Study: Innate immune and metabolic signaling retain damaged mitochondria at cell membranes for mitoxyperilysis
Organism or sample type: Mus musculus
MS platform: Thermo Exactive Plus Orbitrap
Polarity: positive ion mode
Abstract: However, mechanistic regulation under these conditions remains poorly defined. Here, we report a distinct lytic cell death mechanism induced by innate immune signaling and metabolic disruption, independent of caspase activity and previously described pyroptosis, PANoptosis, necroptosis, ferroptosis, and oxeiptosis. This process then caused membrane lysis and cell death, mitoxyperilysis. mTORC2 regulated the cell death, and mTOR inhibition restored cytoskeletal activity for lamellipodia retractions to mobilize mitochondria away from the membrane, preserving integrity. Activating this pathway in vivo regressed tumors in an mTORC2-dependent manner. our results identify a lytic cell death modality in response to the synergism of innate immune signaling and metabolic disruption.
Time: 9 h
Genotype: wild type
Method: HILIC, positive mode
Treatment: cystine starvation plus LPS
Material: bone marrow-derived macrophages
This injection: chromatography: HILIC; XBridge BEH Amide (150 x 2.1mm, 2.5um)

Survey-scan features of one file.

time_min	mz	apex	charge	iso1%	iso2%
20.06	699.3719	3.7e5	3	145	-
20.06	288.0575	3.6e5	-	-	-
20.06	258.1441	3.5e5	-	-	-
20.06	665.6906	3.1e5	3	96	-
20.06	706.6992	2.8e5	3	101	-
20.06	369.0552	2.3e5	-	-	-
20.06	257.1602	2.3e5	-	-	-
20.06	320.1183	1.8e5	-	-	-
20.10	140.0681	2.1e6	1	7	-
20.10	319.1342	1.8e6	1	13	-
20.10	124.0732	2.5e5	-	-	-
20.10	679.3533	2.2e5	-	-	-
20.14	748.2945	1.3e6	1	33	-
20.14	262.1391	4.1e5	-	-	-
20.14	359.2027	2.5e5	-	-	-
20.14	229.0497	2.4e5	-	-	-
20.18	153.0633	2.0e5	-	-	-
20.22	722.3810	2.0e5	3	146	-
20.26	284.1320	8.4e5	-	-	-
20.26	270.1415	5.6e5	-	-	-
20.26	482.2325	4.7e5	-	-	-
20.26	254.1217	2.0e5	-	-	-
20.26	325.1584	1.9e5	-	-	-
20.30	248.1598	2.4e6	1	11	-
20.30	303.1765	1.6e6	1	13	-
20.30	460.2504	1.1e6	1	23	-
20.30	146.9816	9.1e5	-	-	-
20.30	434.2234	6.0e5	-	-	-
20.34	276.1545	2.6e6	1	13	-
20.34	240.1313	1.1e6	1	9	-
20.34	532.1865	1.1e6	-	-	-
20.34	298.1364	9.9e5	1	11	-
20.34	364.0641	5.0e5	1	13	-
20.34	205.1180	4.5e5	-	-	-
20.34	554.1676	3.8e5	-	-	-
20.34	389.1201	2.5e5	-	-	-
20.34	347.0732	2.2e5	-	-	-
20.38	140.0018	2.2e6	1	5	-
20.38	98.9752	9.9e5	-	-	-
20.38	158.0123	9.2e5	-	-	-
